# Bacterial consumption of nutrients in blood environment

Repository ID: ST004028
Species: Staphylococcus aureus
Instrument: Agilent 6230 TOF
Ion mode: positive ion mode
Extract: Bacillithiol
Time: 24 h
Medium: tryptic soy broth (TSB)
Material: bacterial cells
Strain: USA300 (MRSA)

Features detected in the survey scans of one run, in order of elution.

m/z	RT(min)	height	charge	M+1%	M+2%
235.141	5.68	8.0e3	-	-	-
371.176	5.68	7.6e3	-	-	-
721.616	5.68	6.9e3	-	-	-
515.219	5.68	6.4e3	-	-	-
297.066	5.70	2.6e4	1	17	19
365.179	5.70	9.0e3	-	-	-
898.601	5.70	8.8e3	-	-	-
337.153	5.70	6.6e3	-	-	-
200.109	5.71	3.9e4	-	-	-
184.079	5.71	2.7e4	-	-	-
409.191	5.71	2.6e4	1	24	24
596.045	5.71	2.6e4	1	18	-
140.144	5.71	1.5e4	-	-	-
377.187	5.71	1.5e4	-	-	-
404.237	5.71	1.3e4	-	-	-
186.120	5.71	7.7e3	-	-	-
302.125	5.71	6.4e3	-	-	-
212.110	5.73	1.9e4	-	-	-
169.095	5.73	1.8e4	-	-	-
393.247	5.73	1.5e4	-	-	-
116.121	5.73	1.0e4	-	-	-
759.306	5.73	9.0e3	-	-	-
356.196	5.73	8.1e3	-	-	-
279.144	5.73	8.1e3	-	-	-
425.182	5.73	7.9e3	-	-	-
195.128	5.73	7.2e3	-	-	-
466.227	5.75	1.2e4	-	-	-
584.313	5.75	7.7e3	-	-	-
576.390	5.75	6.7e3	-	-	-
267.142	5.76	1.9e4	-	-	-
765.078	5.76	1.8e4	1	28	-
787.059	5.76	1.2e4	-	-	-
956.091	5.76	6.2e3	-	-	-
210.149	5.76	6.1e3	-	-	-
55.054	5.78	3.5e4	-	-	-
154.125	5.78	1.8e4	-	-	-
734.471	5.78	1.6e4	1	47	-
370.230	5.78	1.2e4	-	-	-
343.182	5.78	7.7e3	-	-	-
69.044	5.78	6.9e3	-	-	-
57.059	5.80	1.7e4	-	-	-
348.197	5.80	1.1e4	-	-	-
196.101	5.80	1.0e4	-	-	-
532.394	5.80	6.9e3	-	-	-
138.052	5.81	2.6e4	-	-	-
277.195	5.81	1.9e4	-	-	-
202.220	5.81	1.6e4	-	-	-
188.204	5.81	1.5e4	-	-	-
249.989	5.81	1.2e4	-	-	-
400.317	5.81	1.1e4	-	-	-
322.193	5.81	8.8e3	-	-	-
271.971	5.81	8.4e3	-	-	-
402.093	5.81	7.2e3	-	-	-
235.149	5.81	6.3e3	-	-	-
134.048	5.83	1.7e4	-	-	-
218.154	5.83	1.2e4	-	-	-
329.294	5.83	1.0e4	-	-	-
543.452	5.83	9.5e3	-	-	-
201.137	5.83	8.1e3	-	-	-
619.437	5.83	7.8e3	-	-	-
135.118	5.83	7.3e3	-	-	-
395.178	5.83	6.9e3	-	-	-
826.222	5.83	6.6e3	1	81	-
561.402	5.83	6.2e3	-	-	-
263.108	5.85	5.1e4	-	-	-
508.242	5.85	4.8e4	1	39	-
102.091	5.85	3.6e4	-	-	-
84.080	5.85	3.2e4	-	-	-
822.556	5.85	2.8e4	1	57	21
108.042	5.85	2.8e4	-	-	-
312.237	5.85	2.8e4	-	-	-
152.071	5.85	2.6e4	-	-	-
80.948	5.85	2.3e4	-	-	-
166.091	5.85	1.8e4	-	-	-
846.568	5.85	1.8e4	1	57	-
133.090	5.85	1.6e4	-	-	-
696.639	5.85	1.5e4	1	52	-
163.004	5.85	1.4e4	-	-	-
173.080	5.85	1.2e4	-	-	-
626.334	5.85	1.2e4	-	-	-
511.295	5.85	1.1e4	-	-	-
618.408	5.85	9.4e3	-	-	-
284.205	5.85	7.4e3	-	-	-
715.092	5.85	6.9e3	-	-	-
718.354	5.85	6.9e3	-	-	-
164.090	5.86	4.7e4	-	-	-
261.136	5.86	2.4e4	-	-	-
217.112	5.86	2.0e4	-	-	-
169.092	5.86	1.7e4	-	-	-
337.179	5.86	1.5e4	-	-	-
428.236	5.86	1.5e4	-	-	-
182.116	5.86	1.4e4	-	-	-
111.050	5.86	1.4e4	-	-	-
170.155	5.86	1.2e4	-	-	-
207.066	5.86	1.1e4	-	-	-
185.120	5.86	1.1e4	-	-	-
133.131	5.86	9.7e3	-	-	-
655.035	5.86	8.2e3	-	-	-
61.045	5.86	8.1e3	-	-	-
82.945	5.86	7.7e3	-	-	-
